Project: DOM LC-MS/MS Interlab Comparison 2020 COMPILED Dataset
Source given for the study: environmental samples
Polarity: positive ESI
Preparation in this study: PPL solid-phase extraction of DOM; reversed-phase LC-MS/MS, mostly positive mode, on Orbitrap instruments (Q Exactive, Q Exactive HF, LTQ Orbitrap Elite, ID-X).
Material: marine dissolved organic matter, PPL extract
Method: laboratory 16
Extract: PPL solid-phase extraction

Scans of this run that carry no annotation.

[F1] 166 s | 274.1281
50-100%: m/z 274.1241
15-50%: m/z 228.1219
4-15%: m/z 84.0806; 86.0961; 152.0699; 161.1279; 182.0807; 200.0913; 238.1068; 256.1154

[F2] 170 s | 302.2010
50-100%: m/z 202.1103; 302.2014
15-50%: m/z 145.0516; 162.0784
4-15%: m/z 84.0811; 85.0651; 86.0967; 102.0929; 123.1185; 203.0845

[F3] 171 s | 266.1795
50-100%: m/z 266.1791
4-15%: m/z 248.0948
0-4%: m/z 72.0818; 86.0976; 138.1298; 164.1455; 202.0892; 220.0999; 248.1330; 248.1677

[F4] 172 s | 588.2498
50-100%: m/z 222.0794; 224.0950; 238.1113; 347.1498; 520.2003
15-50%: m/z 164.0731; 488.1718; 552.2268; 588.2492
4-15%: m/z 235.1110

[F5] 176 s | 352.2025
50-100%: m/z 74.0612; 118.0880; 160.0992; 174.1151
15-50%: m/z 88.0770; 98.0615; 112.0773; 132.1039; 142.0884; 320.1749

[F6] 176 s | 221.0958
50-100%: m/z 175.0892
15-50%: m/z 158.0624; 221.0965
4-15%: m/z 130.0670; 132.0462; 157.0784; 203.0856

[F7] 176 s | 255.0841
50-100%: m/z 159.0702; 176.0970; 238.0567
15-50%: m/z 158.0861; 208.0458; 237.0721; 255.0824
4-15%: m/z 130.0670; 133.0542; 160.0780

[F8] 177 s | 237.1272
50-100%: m/z 120.0826; 237.1270
15-50%: m/z 115.0770; 146.0622; 164.0730; 219.1163
4-15%: m/z 74.0248; 86.0977; 158.0860; 213.9258

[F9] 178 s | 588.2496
50-100%: m/z 222.0794; 224.0948; 238.1108; 347.1498; 520.2000; 588.2497
15-50%: m/z 164.0730; 235.1108; 488.1717; 552.2266

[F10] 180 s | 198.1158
50-100%: m/z 166.0887
4-15%: m/z 123.0697; 151.0650; 198.1134

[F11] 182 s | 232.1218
50-100%: m/z 84.0456; 85.0297; 126.0569; 140.0727
15-50%: m/z 86.0977; 89.0609; 98.0615; 111.0457; 138.0570; 154.0521

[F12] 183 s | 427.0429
50-100%: m/z 427.0419
15-50%: m/z 269.1171; 271.1326
4-15%: m/z 299.1279
0-4%: m/z 212.0584; 239.1057; 241.1217; 244.0854; 253.1220; 285.1119

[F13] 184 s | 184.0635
50-100%: m/z 142.0519; 170.0472
15-50%: m/z 152.1092; 184.0631
4-15%: m/z 96.0821; 106.0303; 124.0411; 124.0775; 125.0615; 142.0883

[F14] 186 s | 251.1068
50-100%: m/z 146.0622; 251.1067
15-50%: m/z 88.0405; 233.0958; 233.1323
4-15%: m/z 72.0819; 86.0977; 189.1412; 205.1029; 219.1158

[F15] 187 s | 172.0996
50-100%: m/z 96.0457; 113.0613; 148.9791; 172.0993
15-50%: m/z 85.0660; 125.9628; 130.9683; 154.0884
4-15%: m/z 89.9412; 107.9520

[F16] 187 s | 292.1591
50-100%: m/z 292.1594
15-50%: m/z 274.1482
4-15%: m/z 96.0821
0-4%: m/z 70.0662; 84.0821; 159.0674; 228.1415; 256.1376; 274.1162; 275.1438

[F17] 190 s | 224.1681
50-100%: m/z 224.1673
4-15%: m/z 155.9770; 177.9589; 178.0885; 200.9752; 206.0831; 206.1194
0-4%: m/z 156.9849; 164.0725; 192.0680

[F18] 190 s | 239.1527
50-100%: m/z 89.0610
15-50%: m/z 133.0879

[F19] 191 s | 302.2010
50-100%: m/z 102.0928; 302.2003
15-50%: m/z 123.1186
4-15%: m/z 62.0612; 81.0711; 86.0976

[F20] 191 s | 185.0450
50-100%: m/z 116.9736; 117.9815; 185.0431
15-50%: m/z 86.0977; 114.9580; 115.9659; 125.0617; 126.0932; 132.9688; 161.9719

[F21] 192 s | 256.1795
50-100%: m/z 89.0609; 133.0878
15-50%: m/z 239.1523
4-15%: m/z 151.0984; 177.1150; 196.1362

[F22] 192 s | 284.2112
50-100%: m/z 89.0610; 133.0878; 239.1524
4-15%: m/z 70.0663; 127.0885; 151.0991; 177.1150; 266.1063; 266.1444; 266.1791

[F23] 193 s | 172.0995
50-100%: m/z 148.9791
15-50%: m/z 96.0457; 113.0613; 125.9628; 130.9683; 172.0996
4-15%: m/z 89.9411; 107.9519; 112.0773; 154.0884

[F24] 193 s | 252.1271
50-100%: m/z 234.1159; 252.1270
15-50%: m/z 181.0998
4-15%: m/z 86.0976; 162.0935; 178.0886; 206.0840; 206.1194; 234.0816; 235.1110

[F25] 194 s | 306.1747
50-100%: m/z 306.1746
15-50%: m/z 96.0821; 274.1488
0-4%: m/z 83.0742; 84.0820; 87.0453; 130.0883; 228.1415; 256.1377; 288.1341

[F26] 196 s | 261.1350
50-100%: m/z 261.1339
4-15%: m/z 95.0869; 243.1172
0-4%: m/z 61.0118; 72.0819; 86.0977; 102.0565; 119.0872; 162.0789; 229.1010

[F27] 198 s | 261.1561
50-100%: m/z 95.0869; 261.1573
15-50%: m/z 61.0118; 72.0819; 243.1170
4-15%: m/z 86.0976; 102.0565; 105.0384; 119.0873; 162.0784

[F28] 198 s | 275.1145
50-100%: m/z 275.1145
4-15%: m/z 217.1079
0-4%: m/z 60.0568; 86.0975; 114.0680; 138.0936; 166.1249; 172.0454; 184.1359; 257.1332

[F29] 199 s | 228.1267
50-100%: m/z 122.0982; 168.1043; 228.1265
15-50%: m/z 80.0506; 88.0406; 126.0568; 150.0936
4-15%: m/z 95.0869; 123.0823; 210.1148

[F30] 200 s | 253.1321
50-100%: m/z 89.0610; 103.0404
15-50%: m/z 87.0453; 121.0877; 131.0723; 133.0878
4-15%: m/z 59.0503; 207.1254; 235.1133; 235.1478

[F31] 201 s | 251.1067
50-100%: m/z 146.0621
15-50%: m/z 88.0406; 251.1066
4-15%: m/z 86.0976; 233.0958; 233.1321

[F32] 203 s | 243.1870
50-100%: m/z 102.0928
15-50%: m/z 62.0612; 123.1186; 243.1870
4-15%: m/z 81.0711; 84.0820; 100.1135; 128.1088

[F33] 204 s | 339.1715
50-100%: m/z 339.1686
15-50%: m/z 226.0855
4-15%: m/z 154.0997; 209.0586; 267.1852; 277.1701; 321.1110; 321.1553
0-4%: m/z 153.0678; 293.1176

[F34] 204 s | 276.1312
50-100%: m/z 85.0296; 276.1303
15-50%: m/z 115.0229
4-15%: m/z 60.0819; 217.0560

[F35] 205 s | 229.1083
50-100%: m/z 72.0819; 86.0976; 116.0723; 229.1078
15-50%: m/z 70.0663; 84.0456; 118.0880; 183.1155
4-15%: m/z 86.0611; 127.0773

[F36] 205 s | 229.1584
50-100%: m/z 72.0819; 86.0976; 116.0723
15-50%: m/z 70.0662; 84.0456; 118.0880; 183.1156; 229.1609
4-15%: m/z 86.0612; 127.0774

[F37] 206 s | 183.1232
50-100%: m/z 127.0594; 183.1230
15-50%: m/z 87.0275
4-15%: m/z 81.0710; 93.0712; 101.0434; 155.9769; 177.9590
0-4%: m/z 95.0868; 113.0436

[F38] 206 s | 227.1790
50-100%: m/z 227.1785
15-50%: m/z 96.0821; 114.0930; 209.1679
4-15%: m/z 113.1090
0-4%: m/z 69.0710; 79.0553; 97.0661; 115.0771

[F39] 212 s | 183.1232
50-100%: m/z 127.0595; 183.1230
15-50%: m/z 87.0276; 155.9769
4-15%: m/z 81.0711; 93.0712; 101.0434; 123.0822; 132.9606; 177.9590

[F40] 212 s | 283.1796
50-100%: m/z 89.0610
15-50%: m/z 133.0879
4-15%: m/z 177.1148

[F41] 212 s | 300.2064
50-100%: m/z 89.0610; 133.0879
15-50%: m/z 283.1793
4-15%: m/z 70.0662; 177.1148

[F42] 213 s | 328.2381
50-100%: m/z 89.0610; 133.0879; 283.1793
15-50%: m/z 177.1148; 310.1336
4-15%: m/z 70.0663; 86.0975; 203.1097; 264.1255; 310.0959

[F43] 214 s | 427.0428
50-100%: m/z 427.0420
15-50%: m/z 269.1171; 271.1325
4-15%: m/z 285.1126; 299.1280
0-4%: m/z 212.0586; 241.1222; 244.0845; 253.1225; 300.1349

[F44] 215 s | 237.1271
50-100%: m/z 120.0825; 166.0887; 237.1275
15-50%: m/z 219.1180
4-15%: m/z 86.0977; 136.0638; 191.1228; 205.1006; 213.9255; 219.1520

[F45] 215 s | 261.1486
50-100%: m/z 86.0976; 132.1038
15-50%: m/z 84.0456; 130.0519; 198.1153; 244.1214
4-15%: m/z 72.0819; 86.0611; 243.1175

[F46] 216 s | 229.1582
50-100%: m/z 130.0882
15-50%: m/z 70.0663; 72.0819
4-15%: m/z 86.0977; 187.1106; 229.1604

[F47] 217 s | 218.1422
50-100%: m/z 114.0930
15-50%: m/z 132.1039; 200.1310
4-15%: m/z 69.0710; 87.0453; 96.0821

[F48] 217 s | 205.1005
50-100%: m/z 146.0622; 188.0734
4-15%: m/z 118.0669; 132.0827; 144.0830; 159.0941; 205.1023

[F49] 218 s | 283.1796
50-100%: m/z 89.0610
15-50%: m/z 133.0879
4-15%: m/z 177.1152; 265.1230

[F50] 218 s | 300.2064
50-100%: m/z 89.0610; 133.0878
15-50%: m/z 177.1149; 283.1791
4-15%: m/z 70.0662; 72.0819; 84.0820; 86.0976; 226.1461; 282.0995

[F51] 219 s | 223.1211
50-100%: m/z 117.0563
15-50%: m/z 59.0503
4-15%: m/z 87.0453; 89.0610

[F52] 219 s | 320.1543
50-100%: m/z 320.1537
15-50%: m/z 230.1573; 258.1526
4-15%: m/z 202.1256; 206.0529; 276.1636; 302.1454
0-4%: m/z 202.1619; 240.1417; 256.1363

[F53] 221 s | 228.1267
50-100%: m/z 122.0982; 182.1202; 228.1254
4-15%: m/z 95.0869; 114.0930; 115.0964; 123.0823; 150.0935; 154.0884; 168.1043

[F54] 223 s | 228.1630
50-100%: m/z 122.0982; 182.1202
15-50%: m/z 228.1615
4-15%: m/z 80.0506; 95.0868; 123.0821; 136.1141; 150.0935; 154.0885; 154.1247

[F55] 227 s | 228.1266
50-100%: m/z 122.0982; 182.1202; 228.1256
15-50%: m/z 95.0869; 136.1141; 154.1248; 210.1512
4-15%: m/z 100.1136; 101.1168; 150.0936

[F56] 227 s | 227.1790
50-100%: m/z 100.1135
15-50%: m/z 209.1679; 227.1786
4-15%: m/z 83.0867; 86.0977

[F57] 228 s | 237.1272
50-100%: m/z 120.0825
15-50%: m/z 237.1274
4-15%: m/z 117.0563; 143.1201

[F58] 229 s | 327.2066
50-100%: m/z 89.0610
15-50%: m/z 133.0879
4-15%: m/z 177.1149; 327.2034

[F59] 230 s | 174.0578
50-100%: m/z 146.0621; 174.0575
4-15%: m/z 93.0712; 97.0663; 111.0820; 139.0775; 157.0882

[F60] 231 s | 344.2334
50-100%: m/z 89.0610; 133.0879
15-50%: m/z 327.2060
4-15%: m/z 177.1147
